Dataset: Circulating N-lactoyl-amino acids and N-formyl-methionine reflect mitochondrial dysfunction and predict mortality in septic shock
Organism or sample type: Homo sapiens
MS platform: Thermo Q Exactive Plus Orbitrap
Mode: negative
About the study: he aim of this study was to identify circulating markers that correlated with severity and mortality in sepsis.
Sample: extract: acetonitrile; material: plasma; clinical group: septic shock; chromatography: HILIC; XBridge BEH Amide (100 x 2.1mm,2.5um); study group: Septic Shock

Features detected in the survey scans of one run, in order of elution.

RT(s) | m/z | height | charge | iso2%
137 | 579.250 | 5.5e4 | - | -
137 | 147.066 | 5.5e4 | - | -
137 | 120.985 | 5.4e4 | - | -
137 | 730.314 | 5.3e4 | - | -
137 | 175.051 | 4.6e4 | - | -
137 | 467.156 | 4.4e4 | - | -
137 | 473.061 | 3.6e4 | - | -
138 | 167.083 | 7.2e5 | 1 | -
138 | 416.157 | 6.2e5 | 1 | -
138 | 389.137 | 5.1e5 | 1 | -
138 | 537.331 | 4.9e5 | 1 | -
138 | 194.037 | 4.8e5 | - | -
138 | 426.055 | 4.5e5 | 1 | -
138 | 194.997 | 3.9e5 | - | -
138 | 215.083 | 3.6e5 | - | -
138 | 91.056 | 2.8e5 | - | -
138 | 78.595 | 2.0e5 | - | -
138 | 194.135 | 2.0e5 | 1 | -
138 | 561.331 | 1.9e5 | 1 | -
138 | 194.033 | 1.6e5 | - | -
138 | 501.282 | 1.5e5 | - | -
138 | 848.493 | 1.3e5 | 1 | -
138 | 521.251 | 1.1e5 | - | -
138 | 268.127 | 8.9e4 | - | -
138 | 481.313 | 8.3e4 | - | -
138 | 78.706 | 7.5e4 | - | -
138 | 140.986 | 7.2e4 | - | -
138 | 543.172 | 6.3e4 | - | -
138 | 526.294 | 6.1e4 | - | -
138 | 872.493 | 5.6e4 | - | -
138 | 455.176 | 5.0e4 | - | -
138 | 115.015 | 4.6e4 | - | -
138 | 526.315 | 4.4e4 | - | -
138 | 144.045 | 4.4e4 | - | -
138 | 566.383 | 4.1e4 | - | -
138 | 257.130 | 4.0e4 | - | -
139 | 129.019 | 9.8e5 | - | -
139 | 453.086 | 2.2e5 | 1 | -
139 | 228.161 | 1.5e5 | - | -
139 | 124.040 | 1.4e5 | - | -
139 | 570.196 | 1.2e5 | 1 | -
139 | 105.038 | 8.2e4 | - | -
139 | 353.378 | 5.7e4 | - | -
139 | 163.113 | 3.7e4 | - | -
140 | 524.278 | 3.8e5 | 1 | -
140 | 152.012 | 2.1e5 | - | -
140 | 199.109 | 1.7e5 | - | -
140 | 193.954 | 1.6e5 | - | -
140 | 556.327 | 1.6e5 | 1 | -
140 | 552.331 | 1.0e5 | - | -
140 | 351.145 | 9.7e4 | - | -
140 | 745.306 | 9.2e4 | - | -
140 | 125.047 | 7.5e4 | - | -
140 | 140.072 | 7.5e4 | - | -
140 | 309.207 | 7.3e4 | - | -
140 | 139.051 | 6.6e4 | - | -
140 | 183.027 | 6.2e4 | - | -
140 | 353.086 | 4.7e4 | - | -
140 | 253.217 | 3.8e4 | - | -
142 | 555.350 | 7.3e5 | 1 | -
142 | 267.124 | 5.6e5 | - | -
142 | 223.061 | 3.2e5 | - | -
142 | 239.079 | 3.1e5 | - | -
142 | 578.247 | 1.4e5 | - | -
142 | 864.488 | 1.0e5 | 1 | -
142 | 233.067 | 1.0e5 | - | -
142 | 194.014 | 9.6e4 | - | -
142 | 540.331 | 8.4e4 | - | -
142 | 178.815 | 6.4e4 | - | -
142 | 179.071 | 5.0e4 | - | -
142 | 80.372 | 4.7e4 | - | -
142 | 192.580 | 4.3e4 | - | -
142 | 530.302 | 4.0e4 | - | -
142 | 593.247 | 3.9e4 | - | -
142 | 268.228 | 3.8e4 | - | -
143 | 480.310 | 2.7e5 | - | -
143 | 171.139 | 2.1e5 | - | -
143 | 181.054 | 2.1e5 | - | -
143 | 194.075 | 1.1e5 | - | -
143 | 434.132 | 5.3e4 | - | -
144 | 500.279 | 5.7e5 | - | -
144 | 94.981 | 4.3e5 | - | -
144 | 160.040 | 8.2e4 | - | -
144 | 118.030 | 4.7e4 | - | -
144 | 143.021 | 3.8e4 | - | -
144 | 609.241 | 3.7e4 | - | -
145 | 130.066 | 8.3e5 | - | -
145 | 83.025 | 8.2e5 | - | -
145 | 478.294 | 5.4e5 | 1 | -
145 | 169.123 | 4.3e5 | 1 | -
145 | 411.081 | 1.6e5 | - | -
145 | 241.075 | 1.5e5 | - | -
145 | 276.049 | 9.5e4 | - | -
145 | 125.900 | 8.9e4 | - | -
145 | 161.009 | 6.5e4 | - | -
145 | 173.036 | 6.3e4 | - | -
145 | 275.056 | 3.6e4 | - | -
146 | 216.028 | 6.0e5 | 1 | -
146 | 476.278 | 5.7e5 | - | -
146 | 432.151 | 2.1e5 | 1 | -
